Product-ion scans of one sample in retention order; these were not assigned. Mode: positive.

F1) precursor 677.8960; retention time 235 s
mz	87.0472	89.0630	111.0483	133.0910	155.0761	177.1191	217.1135	243.1327	261.1413	287.1605	305.1690	349.1975	365.1503	393.2248	437.2529	438.2558	481.2817	482.2859	525.3097	526.3126	569.3358	613.3643	674.3845	674.8867	675.3885	675.8896	676.3861	677.8952
relative abundance	35	139	26	220	32	79	41	29	56	31	78	87	24	100	137	28	138	28	97	29	47	25	514	501	227	76	44	1000

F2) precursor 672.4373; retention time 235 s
mz	87.0473	89.0630	111.0480	131.0750	133.0910	137.0648	155.0770	177.1191	181.0567	199.1044	217.1142	221.1468	239.1583	243.1310	261.1415	283.1860	287.1588	305.1700	331.1855	349.1980	375.2155	393.2250	419.2430	437.2538	438.2595	481.2820	525.3101	569.3364
relative abundance	161	581	84	81	1000	104	130	385	190	73	92	91	73	110	128	93	117	194	89	253	81	289	74	394	71	433	303	157

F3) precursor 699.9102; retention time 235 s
mz	87.0471	89.0630	133.0908	155.0758	177.1183	217.1125	243.1317	261.1411	287.1595	305.1697	331.1876	349.1971	393.2255	437.2531	438.2568	481.2807	482.2852	525.3089	526.3138	569.3373	613.3644	674.3842	696.3987	696.9005	697.4010	697.9029	698.4000	699.9089
relative abundance	18	91	139	15	50	27	18	53	21	66	16	71	75	101	20	100	25	79	19	40	17	15	501	512	248	76	50	1000

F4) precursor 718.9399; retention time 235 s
mz	87.0473	89.0628	131.0746	133.0907	137.0646	155.0766	175.1028	177.1187	181.0564	221.1465	239.1591	243.1314	261.1406	283.1870	287.1602	305.1698	327.2152	331.1871	349.1969	375.2170	393.2249	419.2435	437.2535	481.2817	482.2840	525.3088	526.3122	569.3383
relative abundance	123	548	82	1000	82	116	75	424	78	70	79	97	118	93	111	166	85	86	214	83	238	88	246	265	74	224	69	131

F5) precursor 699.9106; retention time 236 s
mz	87.0475	89.0630	111.0485	133.0910	155.0760	177.1187	217.1132	243.1315	261.1418	287.1597	305.1692	331.1867	349.1973	393.2256	437.2532	438.2574	481.2820	482.2851	525.3101	526.3136	569.3384	613.3636	696.3992	696.9008	697.4012	697.9027	698.4006	699.9097
relative abundance	28	113	18	163	22	59	29	21	52	24	64	18	82	90	112	23	123	30	95	28	53	25	466	456	233	73	47	1000

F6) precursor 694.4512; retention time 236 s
mz	87.0469	89.0630	111.0474	131.0753	133.0909	137.0653	155.0767	175.1032	177.1192	199.1041	217.1142	221.1471	239.1590	243.1321	261.1414	283.1869	287.1599	305.1702	331.1891	349.1974	375.2161	393.2255	437.2533	481.2819	482.2841	525.3094	569.3364	613.3661
relative abundance	141	542	73	68	1000	80	106	74	394	77	78	69	77	97	148	83	109	203	89	251	90	258	354	386	73	287	163	78

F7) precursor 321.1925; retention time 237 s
mz	83.0895	107.0529	107.0895	108.0578	108.0846	109.0886	125.1033	126.0949	135.0853	136.0814	137.0856	150.0970	151.0802	151.1017	167.0754	168.1078	178.0933	196.1048	233.1733	241.0849	255.0971	259.0956	260.0974	275.1861	277.1078	299.0957	306.2174	319.1635
relative abundance	213	118	64	64	680	79	80	279	70	558	74	1000	67	76	71	612	370	311	104	95	66	294	79	85	256	91	102	404

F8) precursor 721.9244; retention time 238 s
mz	87.0479	89.0633	133.0910	155.0768	177.1189	217.1130	243.1320	261.1416	287.1598	305.1698	331.1885	349.1973	375.2161	393.2262	437.2539	438.2574	481.2814	482.2853	525.3098	526.3142	569.3386	613.3646	718.4135	718.9153	719.4172	719.9183	720.4144	721.9243
relative abundance	24	100	162	17	62	24	18	43	21	60	18	75	18	80	99	21	120	26	93	26	56	31	425	441	213	71	38	1000

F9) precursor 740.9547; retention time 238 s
mz	87.0474	89.0631	131.0754	133.0909	134.0953	137.0648	155.0764	175.1033	177.1191	199.1035	217.1141	221.1478	239.1588	243.1321	261.1413	283.1868	287.1592	305.1693	331.1889	349.1983	375.2172	393.2255	419.2445	437.2543	481.2816	525.3100	569.3384	613.3685
relative abundance	124	500	80	1000	75	72	107	72	411	81	71	94	83	101	115	93	94	146	95	185	95	201	79	245	265	231	144	70

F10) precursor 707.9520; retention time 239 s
mz	87.0475	89.0628	111.0486	133.0908	134.0940	137.0649	155.0758	177.1197	221.1469	239.1591	261.1426	283.1865	287.1606	305.1679	331.1880	349.1999	365.1483	365.2075	367.2239	375.2180	393.2250	419.2455	437.2539	474.3742	481.2826	525.3112	569.3386	613.3635
relative abundance	130	606	83	1000	89	107	122	429	87	157	93	98	108	154	81	172	80	92	77	81	190	86	252	76	250	237	130	82

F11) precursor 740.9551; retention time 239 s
mz	87.0474	89.0633	131.0756	133.0912	137.0655	155.0764	175.1035	177.1191	199.1043	221.1476	239.1591	243.1322	261.1412	283.1862	287.1606	305.1698	331.1874	349.1976	375.2171	393.2257	419.2445	437.2539	481.2823	482.2860	525.3105	526.3129	569.3380	613.3656
relative abundance	126	582	79	1000	72	97	73	433	66	80	79	92	113	77	95	156	94	195	79	211	69	251	296	74	261	68	162	90

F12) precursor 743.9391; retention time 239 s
mz	87.0471	89.0630	111.0481	133.0909	177.1189	217.1138	261.1414	287.1613	305.1702	331.1904	349.1978	393.2261	394.2286	437.2541	438.2574	481.2820	482.2863	525.3111	526.3143	569.3386	570.3415	613.3666	740.4285	740.9293	741.4307	741.9323	742.4304	743.9384
relative abundance	21	95	15	153	62	20	36	20	51	18	67	74	15	94	18	108	26	102	26	61	18	34	349	371	194	75	37	1000

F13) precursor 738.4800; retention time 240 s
mz	87.0477	89.0632	131.0753	133.0913	137.0648	155.0772	175.1033	177.1192	199.1043	221.1463	239.1590	243.1318	261.1416	283.1871	287.1604	305.1688	331.1882	349.1983	375.2161	393.2260	419.2449	437.2545	481.2825	482.2854	525.3113	526.3120	569.3371	613.3668
relative abundance	121	561	83	1000	68	86	68	419	66	77	75	85	111	79	87	168	84	224	94	245	68	280	331	74	312	66	207	104

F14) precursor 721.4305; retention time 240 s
mz	87.0476	89.0632	111.0472	131.0747	133.0910	134.0949	137.0643	155.0772	175.1046	177.1192	221.1472	243.1334	283.1853	287.1594	305.1683	331.1895	349.1974	393.2265	437.2537	481.2841	525.3102	569.3370	613.3678	718.4144	718.9169	719.4193	719.9236	721.4220
relative abundance	65	252	33	41	414	40	35	28	33	167	30	29	33	30	41	32	55	68	72	114	95	70	35	329	223	149	50	1000

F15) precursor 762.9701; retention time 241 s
mz	87.0476	89.0631	131.0756	133.0912	134.0949	137.0650	155.0760	175.1037	177.1191	199.1045	221.1477	239.1592	243.1318	261.1420	283.1869	287.1611	305.1707	331.1881	349.1986	375.2165	393.2268	419.2458	437.2539	481.2818	482.2848	525.3098	569.3387	613.3686
relative abundance	99	474	67	1000	70	71	96	76	387	65	71	66	77	95	73	86	113	84	171	75	185	76	216	242	62	224	175	98

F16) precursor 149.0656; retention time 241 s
mz	77.0415	79.0562	91.0576	95.0527	105.0388	123.0167	147.0023	149.0677
relative abundance	190	33	41	205	1000	49	34	90

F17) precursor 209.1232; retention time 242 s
mz	77.0426	79.0571	84.9617	91.0589	93.0739	95.0517	99.0462	99.0856	105.0376	105.0734	106.0416	107.0900	109.0690	109.1050	115.0120	115.0603	121.1046	133.1060	135.0853	136.0813	147.0748	149.0662	151.1176	156.9829	164.1100	174.9917	184.9754	201.0876
relative abundance	83	52	29	68	40	109	36	26	1000	41	36	36	39	40	31	27	30	76	31	48	26	453	42	35	27	88	35	28

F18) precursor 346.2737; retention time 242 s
mz	60.0483	81.0720	83.0885	93.0733	95.0883	97.1045	99.0844	107.0894	109.1057	119.0910	125.0650	125.1012	133.1060	135.0854	137.1020	140.1493	142.1283	153.0955	155.1132	160.1397	163.0828	163.1182	173.1256	189.1202	196.1409	211.1419	214.1518	346.2759
relative abundance	354	240	245	232	296	375	418	372	631	260	246	794	253	234	260	336	980	324	1000	846	271	250	913	330	923	333	379	705

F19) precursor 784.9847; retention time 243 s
mz	87.0471	89.0632	131.0754	133.0914	134.0948	155.0767	175.1040	177.1196	221.1476	239.1590	243.1321	261.1419	283.1873	287.1602	305.1706	327.2139	331.1898	349.1980	371.2437	375.2169	393.2269	419.2465	437.2548	481.2828	525.3112	569.3381	613.3665	783.2830
relative abundance	114	494	78	1000	74	86	85	447	94	64	70	89	83	71	130	68	89	156	64	80	177	71	224	245	230	207	118	69

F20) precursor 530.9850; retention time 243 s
mz	87.0474	89.0633	99.0480	111.0485	133.0912	155.0773	177.1192	217.1150	251.0934	261.1404	277.1073	305.1703	349.1987	393.2272	437.2545	438.2577	481.2828	482.2875	525.3109	526.3170
relative abundance	171	907	123	131	1000	137	387	154	154	236	197	348	526	644	815	215	953	297	753	205

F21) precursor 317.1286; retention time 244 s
mz	97.0324	98.9788	99.0484	105.0378	107.0529	108.0570	116.9904	130.1292	135.0023	147.0864	149.0658	150.0698	159.0036	161.0187	171.0045	177.0159	183.0039	185.0469	189.0136	201.0158	207.0279	219.0267	237.0385	249.0385	249.0913	259.1026	267.0497	267.1025
relative abundance	53	241	39	421	562	40	106	41	53	48	1000	91	178	46	47	122	100	37	42	171	53	133	54	94	42	57	57	119

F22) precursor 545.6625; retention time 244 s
mz	87.0473	89.0634	111.0495	133.0913	144.0831	155.0768	177.1200	217.1145	233.0855	251.0917	261.1429	277.1094	305.1701	337.1194	349.2001	393.2271	437.2551	438.2599	481.2830	482.2878	525.3117	526.3143
relative abundance	175	790	128	1000	140	131	408	175	134	127	247	139	333	395	410	570	822	196	900	204	861	211

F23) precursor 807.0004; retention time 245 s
mz	87.0476	89.0635	131.0757	133.0914	134.0954	155.0774	175.1035	177.1197	221.1474	261.1427	283.1873	287.1610	305.1707	327.2145	331.1893	349.1994	375.2191	393.2275	419.2456	437.2551	463.2755	481.2836	482.2873	525.3115	526.3160	569.3389	613.3685	657.3951
relative abundance	107	499	80	1000	67	84	91	450	109	63	83	83	114	78	97	133	74	161	64	220	73	237	61	233	66	202	139	85

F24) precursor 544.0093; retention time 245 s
mz	87.0473	89.0634	111.0483	133.0917	144.0836	155.0762	177.1197	217.1138	233.0818	251.0922	261.1430	277.1096	305.1710	337.1200	349.1989	393.2266	394.2279	437.2550	438.2598	481.2830	482.2843	525.3102	526.3142
relative abundance	256	782	137	1000	115	173	393	128	112	115	253	127	297	335	333	527	111	647	162	865	201	812	198

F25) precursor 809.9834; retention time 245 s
mz	87.0477	89.0636	133.0913	134.0937	155.0768	177.1195	221.1480	261.1418	305.1717	331.1894	349.1982	393.2263	437.2537	481.2833	482.2860	525.3116	526.3159	569.3404	570.3466	613.3680	614.3699	657.3972	806.4716	806.9755	807.4761	807.9802	808.4799	809.9833
relative abundance	28	120	223	19	19	74	19	24	38	19	59	67	81	105	22	104	25	87	23	60	20	32	216	219	142	51	26	1000

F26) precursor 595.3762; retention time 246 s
mz	126.0965	166.0935	180.1096	303.1843	343.1809	344.1885	345.1963	346.1994	347.2022	468.2704	469.2781	470.2868	471.2901	472.2926	593.3608	595.3768
relative abundance	25	31	17	15	113	264	533	115	13	46	54	1000	310	43	106	792

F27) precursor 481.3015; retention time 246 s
mz	145.1076	159.1233	161.1390	173.1402	187.1562	233.1647	239.1551	243.1481	259.1802	273.1965	297.2362	303.1710	309.2005	315.2464	323.2147	325.2308	327.2114	339.2479	345.2220	351.2107	357.2585	367.2428	369.2234	375.2703	385.2542	403.2666	479.2810	481.2966
relative abundance	378	498	454	383	565	448	291	467	282	432	290	458	587	942	346	302	412	407	369	344	379	299	392	664	519	374	1000	599

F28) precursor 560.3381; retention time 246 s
mz	87.0477	89.0638	111.0499	133.0917	137.0655	155.0766	177.1197	217.1145	249.1214	261.1415	305.1703	326.1732	335.1975	337.1197	349.1990	393.2282	437.2558	438.2604	481.2839	482.2842	525.3119	526.3160	558.3206
relative abundance	194	879	146	1000	127	124	351	117	263	166	280	209	182	611	424	560	685	153	787	145	751	181	129

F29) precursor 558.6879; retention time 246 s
mz	87.0479	89.0632	133.0919	144.0826	155.0776	177.1203	249.1215	261.1420	287.1605	305.1716	316.1227	326.1723	326.6729	335.1967	337.1191	349.1992	393.2257	437.2556	438.2585	481.2840	482.2881	525.3123	526.3173	555.3278
relative abundance	227	813	1000	115	122	283	120	133	132	366	135	318	117	192	228	358	424	692	119	811	190	605	161	103

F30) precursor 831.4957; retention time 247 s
mz	87.0479	89.0633	131.0759	133.0914	177.1201	221.1474	261.1435	287.1600	305.1716	349.1989	393.2278	419.2483	430.3518	431.3561	437.2546	481.2823	525.3115	526.3136	569.3394	570.3442	613.3695	657.3956	701.4258	820.5060	828.4879	828.9899	829.4921	831.4964
relative abundance	25	98	17	191	79	22	19	20	25	38	52	16	40	16	61	68	68	25	64	22	51	28	17	16	172	167	102	1000

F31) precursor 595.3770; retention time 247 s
mz	126.0967	166.0936	180.1097	303.1839	343.1811	344.1887	345.1967	346.1998	347.2025	468.2706	469.2781	470.2871	471.2902	472.2929	593.3610	595.3773
relative abundance	28	33	17	16	48	120	504	116	12	19	23	1000	313	42	42	706

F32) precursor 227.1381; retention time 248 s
mz	79.0569	81.0733	91.0587	93.0739	95.0533	95.0901	105.0391	105.0740	107.0551	107.0901	109.0696	109.1054	111.0860	117.0755	119.0901	121.0709	121.1066	123.0849	133.1073	135.0852	135.1225	145.1077	149.0653	163.1194	164.1232	174.9930	181.1300	184.9785
relative abundance	448	358	449	769	316	812	338	312	443	616	180	135	177	470	223	273	261	149	233	214	818	861	310	1000	134	192	155	215

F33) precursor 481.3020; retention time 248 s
mz	107.0524	137.1012	145.1078	149.1016	157.1062	159.1244	171.1252	187.1569	191.1143	197.1434	233.1663	243.1494	245.1641	249.1238	259.1807	273.1987	283.1834	303.1758	309.1980	315.2448	325.2334	327.2106	339.2462	351.2104	375.2728	385.2558	479.2826	481.2977
relative abundance	126	132	136	129	136	150	127	208	124	144	190	139	127	165	137	169	201	141	187	335	175	206	139	129	243	171	1000	596

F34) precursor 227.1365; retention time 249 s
mz	79.0574	81.0724	91.0577	93.0731	95.0524	95.0882	97.0318	97.0664	99.0475	105.0413	105.0734	107.0535	107.0888	117.0732	119.0565	119.0902	121.0693	121.1070	123.0841	130.0803	135.1217	145.1063	149.0648	151.1170	163.1184	174.9911	184.9769	201.0484
relative abundance	495	389	473	1000	285	760	145	133	197	348	278	334	586	356	130	237	215	178	204	137	871	683	387	205	747	351	223	123

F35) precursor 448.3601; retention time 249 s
mz	89.0620	100.0784	128.0757	129.0794	133.0952	140.1125	156.1072	161.1385	163.1175	165.0970	249.1204	251.0928	255.2224	273.2327	335.1598	430.3489	431.2610	431.3524	432.3552	433.2723	446.2487
relative abundance	14	18	167	12	13	18	15	32	10	10	27	14	16	41	11	1000	17	374	42	25	13

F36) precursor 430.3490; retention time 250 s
mz	95.0529	99.0485	107.0528	107.0896	123.0852	125.0637	125.1005	127.0805	128.0752	133.1049	139.1166	149.0647	153.0980	161.1011	163.1172	165.0969	180.1076	181.0567	207.1462	209.1246	233.0868	245.0799	247.0928	263.0923	265.0844	427.2477	428.2529	430.3494
relative abundance	104	96	74	75	80	107	105	79	214	90	86	81	87	86	73	107	106	86	75	184	172	97	73	79	74	123	148	1000

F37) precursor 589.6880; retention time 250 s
mz	87.0471	89.0630	133.0907	155.0754	177.1179	261.1416	299.1510	305.1704	343.1793	344.1866	345.1930	349.1991	363.1942	365.1506	365.2114	393.2235	394.2277	437.2543	466.2526	467.2574	470.2836	481.2822	482.2834	525.3109	526.3140	569.3375	570.3394	587.3004
relative abundance	169	802	1000	130	374	156	121	200	145	250	344	310	101	166	95	423	94	435	471	141	334	574	118	585	175	531	174	101

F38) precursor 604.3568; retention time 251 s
mz	87.0468	89.0621	111.0475	113.0633	133.0895	137.0631	144.0811	177.1173	180.1068	261.1371	289.1462	303.1784	305.1666	315.1424	337.1175	349.1944	350.1969	365.1478	393.2203	429.1544	437.2483	481.2759	482.2821	525.3035	526.3055	569.3297	570.3383
relative abundance	194	967	131	124	1000	173	120	431	559	133	149	227	232	196	138	270	114	141	409	221	584	635	127	621	219	636	150

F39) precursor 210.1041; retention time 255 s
mz	77.0401	79.0555	81.0726	84.9590	91.0543	95.0503	105.0349	105.0711	106.0346	107.0875	121.1031	128.0645	130.0774	135.0824	137.0570	143.0011	147.0376	149.0617	149.0952	150.0663	156.9762	157.0224	165.0903	174.9878	187.0322	201.0437	203.0996	205.0410
relative abundance	55	36	53	56	75	137	1000	105	72	53	44	31	33	35	34	39	33	456	33	74	43	31	42	168	35	34	48	40

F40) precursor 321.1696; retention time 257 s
mz	107.0858	109.0642	119.0842	122.0610	123.0808	125.0986	133.0284	133.1008	135.0788	137.0621	137.0957	138.0939	143.0887	157.1017	159.0825	164.0687	166.0870	175.1120	203.0677	223.0754	229.1207	245.0776	261.1151	305.1778	306.2106	319.1546	319.1917	321.1701
relative abundance	39	57	58	43	64	70	36	52	62	58	44	39	40	39	44	36	53	53	333	49	43	99	45	58	139	225	85	1000

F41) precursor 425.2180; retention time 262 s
mz	107.0865	111.0806	123.0420	123.0816	125.0957	151.0780	153.0916	161.0962	199.0989	209.0800	217.1089	227.1303	237.1620	245.1418	247.0867	263.0808	273.1010	291.1137	301.1938	333.2019	351.2133	387.2018	405.2274	422.2272	422.2658	423.2056	423.2364	425.2197
relative abundance	53	47	78	48	91	49	51	49	60	92	52	133	58	61	47	52	56	55	172	45	76	48	54	92	71	593	740	1000

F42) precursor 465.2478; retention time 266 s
mz	123.0791	125.0965	137.0601	137.0951	149.0582	151.0749	165.0933	180.1018	207.1005	233.1143	249.1477	251.1263	261.1135	265.1405	293.1379	307.1562	309.1650	349.1648	351.1799	430.3354	431.3364	445.2303	449.2500	462.2248	462.2653	463.2375	463.2689	465.2496
relative abundance	55	54	55	55	52	127	63	66	54	63	56	199	89	64	82	54	59	141	62	118	56	56	87	65	73	752	913	1000

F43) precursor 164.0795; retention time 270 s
mz	77.0392	78.0435	95.0496	96.0534	105.0352	106.0392
relative abundance	233	20	246	26	1000	84

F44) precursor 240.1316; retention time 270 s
mz	77.0390	95.0493	105.0338	106.0372	163.0763	164.0797
relative abundance	43	57	1000	102	232	32

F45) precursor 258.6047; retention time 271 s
mz	77.0388	95.0489	105.0338	106.0375	107.0492	112.9901	131.0001	133.0173	149.0125	160.9913	163.0760	164.0791	179.0027	180.0053	183.0342	189.0441	191.0596	193.0177	197.0131	198.0152	209.0708	211.0280	215.0237	216.0244	229.0374	233.0348	242.0733
relative abundance	23	50	1000	91	11	16	16	27	16	71	367	41	135	17	11	13	17	13	219	26	15	23	388	26	10	24	10

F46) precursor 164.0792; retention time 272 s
mz	77.0386	78.0423	95.0497	96.0523	105.0353	106.0380
relative abundance	168	15	274	20	1000	107

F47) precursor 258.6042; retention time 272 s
mz	77.0381	95.0487	95.0859	105.0337	106.0368	112.9914	123.0816	131.0019	133.0176	151.0280	151.0754	160.9918	163.0759	164.0796	179.0024	183.0322	191.0604	193.0199	197.0128	198.0148	209.0717	211.0261	215.0240	216.0274	223.0877	229.0381	231.1511	233.0353
relative abundance	26	52	21	1000	96	13	84	20	19	14	26	75	387	42	155	14	23	14	272	18	18	12	411	39	12	18	21	18

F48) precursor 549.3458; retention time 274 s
mz	163.0751	180.1020	215.0219	251.1280	261.1113	262.1143	295.0878	299.1772	300.1843	301.1877	302.1935	309.1304	309.1689	309.2048	311.1472	311.1812	313.0953	313.1430	335.1859	337.1066	424.2621	425.2697	426.2728	427.2783	435.2382	531.2943	547.2894	549.3437
relative abundance	20	19	24	18	175	36	23	545	1000	219	24	19	65	55	26	23	28	23	21	34	150	241	107	21	17	17	106	423

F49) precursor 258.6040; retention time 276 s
mz	77.0382	95.0499	95.0861	105.0338	105.0695	106.0368	112.9923	123.0809	131.0012	133.0182	149.0121	151.0286	151.0755	160.9921	163.0759	164.0794	173.0480	179.0021	180.0057	189.0426	191.0606	197.0132	198.0156	207.0564	209.0728	215.0237	216.0267	233.0334
relative abundance	37	57	26	1000	20	82	42	98	34	32	24	24	29	162	385	52	31	332	21	21	35	613	56	30	18	877	86	52

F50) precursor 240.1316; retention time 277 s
mz	77.0391	79.0540	95.0491	105.0336	106.0370	123.0443	163.0757	164.0785
relative abundance	45	10	57	1000	105	20	238	26

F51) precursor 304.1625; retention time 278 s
mz	105.0338	160.9915	173.0485	179.0028	189.0448	191.0599	197.0128	207.0559	209.0708	211.0664	213.0796	215.0234	216.0255	217.0745	229.0753	231.0901	233.0324	243.0906	247.0865	251.0958	253.1105	257.1104	259.1225	269.1074	271.1223	287.1170	288.1195	295.0883
relative abundance	224	158	56	349	56	139	539	86	100	56	90	1000	53	68	141	262	64	87	224	100	52	54	66	533	133	655	64	105

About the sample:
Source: Homo sapiens
MS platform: impact
Extract: methanol-water (1:1)
Method: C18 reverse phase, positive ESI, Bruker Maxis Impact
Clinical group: healthy
Material: feces
Project: SEED Grants - - Fecal
Tags: GNPS, SEED Grants, Metabolomics, Fecal
